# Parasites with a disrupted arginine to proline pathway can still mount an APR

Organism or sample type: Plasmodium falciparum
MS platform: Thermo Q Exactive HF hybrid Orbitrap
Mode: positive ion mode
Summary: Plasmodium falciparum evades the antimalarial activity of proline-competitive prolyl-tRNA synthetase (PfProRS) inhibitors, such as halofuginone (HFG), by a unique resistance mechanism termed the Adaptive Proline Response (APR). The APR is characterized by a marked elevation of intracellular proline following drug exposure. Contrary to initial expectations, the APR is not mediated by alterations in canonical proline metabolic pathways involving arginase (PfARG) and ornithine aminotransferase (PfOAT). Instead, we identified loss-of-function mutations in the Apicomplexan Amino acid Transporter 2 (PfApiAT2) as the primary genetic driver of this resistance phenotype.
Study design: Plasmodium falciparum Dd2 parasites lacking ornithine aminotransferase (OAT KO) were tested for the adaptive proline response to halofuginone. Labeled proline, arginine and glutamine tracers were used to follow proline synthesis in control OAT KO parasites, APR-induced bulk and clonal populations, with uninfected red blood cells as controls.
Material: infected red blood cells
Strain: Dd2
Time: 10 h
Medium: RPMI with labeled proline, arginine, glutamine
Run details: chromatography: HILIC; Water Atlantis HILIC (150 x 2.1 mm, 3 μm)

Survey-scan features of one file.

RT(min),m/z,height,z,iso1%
2.95,309.226,3.7e5,-,-
2.95,195.088,1.1e6,-,-
2.96,100.075,3.1e6,-,-
2.96,120.045,6.7e5,-,-
2.97,250.987,2.2e6,-,-
2.97,74.096,4.5e5,-,-
2.98,74.096,4.9e5,-,-
2.98,158.027,1.3e6,-,-
2.98,120.045,8.5e5,-,-
2.98,141.000,4.9e5,-,-
2.99,250.987,2.6e6,-,-
3.00,100.075,3.1e6,-,-
3.01,446.053,3.6e5,-,-
3.01,74.060,7.7e5,1,5
3.02,100.075,3.1e6,-,-
3.03,118.065,5.4e5,-,-
3.04,100.075,3.1e6,-,-
3.04,267.097,2.4e6,-,-
3.04,158.027,1.2e6,-,-
3.04,195.088,1.1e6,-,-
3.05,197.173,4.9e5,1,9
3.06,100.075,3.2e6,-,-
3.06,74.060,9.3e5,-,-
3.06,192.051,4.6e5,-,-
3.07,120.045,1.1e6,-,-
3.07,125.090,1.7e6,-,-
3.08,250.987,2.7e6,1,2
3.08,630.191,6.6e5,1,38
3.08,74.096,4.5e5,-,-
3.08,683.194,4.0e5,-,-
3.09,120.045,1.3e6,1,9
3.09,74.060,8.3e5,-,-
3.09,265.003,8.5e5,1,5
3.09,163.133,5.6e5,-,-
3.12,100.075,3.0e6,-,-
3.12,267.097,2.9e6,1,14
3.13,192.051,1.1e6,-,-
3.13,163.133,5.4e5,-,-
3.13,127.050,3.3e5,-,-
3.14,340.046,4.5e5,-,-
3.14,195.088,1.1e6,-,-
3.14,165.112,6.1e5,-,-
3.14,100.075,2.9e6,-,-
3.14,194.154,3.3e5,-,-
3.15,192.051,1.3e6,1,8
3.16,113.034,5.8e5,1,5
3.16,347.123,5.7e5,-,-
3.16,338.049,5.2e5,-,-
3.17,141.000,4.5e5,-,-
3.17,192.051,1.3e6,-,-
3.17,100.075,3.0e6,-,-
3.18,158.027,1.2e6,-,-
3.18,118.065,5.4e5,-,-
3.19,118.065,5.4e5,-,-
3.20,195.088,1.0e6,-,-
3.20,196.169,3.2e6,-,-
3.21,74.096,3.6e5,-,-
3.22,100.075,3.1e6,-,-
3.22,158.027,1.3e6,-,-
3.23,100.075,3.0e6,-,-
3.23,697.209,9.2e5,1,37
3.23,194.154,3.6e5,-,-
3.23,118.065,5.8e5,-,-
3.23,199.189,4.9e5,-,-
3.24,158.027,1.5e6,-,-
3.26,118.065,5.3e5,-,-
3.27,654.148,2.9e6,1,42
3.27,125.090,1.5e6,1,3
3.27,74.352,1.3e6,-,-
3.27,619.184,7.1e5,-,-
3.27,650.156,6.6e5,-,-
3.27,154.042,5.5e5,-,-
3.27,74.463,4.9e5,-,-
3.27,74.574,4.0e5,-,-
3.27,167.293,3.7e5,2,30
3.27,154.044,3.7e5,2,12
3.27,74.574,3.5e5,-,-
3.28,102.128,4.4e5,-,-
3.29,158.027,1.5e6,-,-
3.29,141.000,5.5e5,-,-
3.30,118.065,5.4e5,-,-
3.30,616.145,4.6e5,1,36
3.32,163.133,5.2e5,-,-
3.32,158.027,1.3e6,-,-
3.33,186.221,2.8e6,-,-
3.33,616.198,3.7e5,1,45
3.34,74.352,8.2e5,-,-
3.35,158.027,1.3e6,-,-
3.36,125.090,1.4e6,-,-
3.36,74.463,4.7e5,-,-
3.36,158.027,1.1e6,-,-
3.37,74.464,4.3e5,-,-
3.37,125.090,1.4e6,1,4
3.41,667.184,2.9e6,1,36
3.41,74.352,1.3e6,-,-
3.41,102.128,4.7e5,-,-
3.42,615.183,1.4e6,-,-
3.42,158.027,1.2e6,-,-
3.42,667.139,8.9e5,1,67
3.42,632.170,6.1e5,-,-
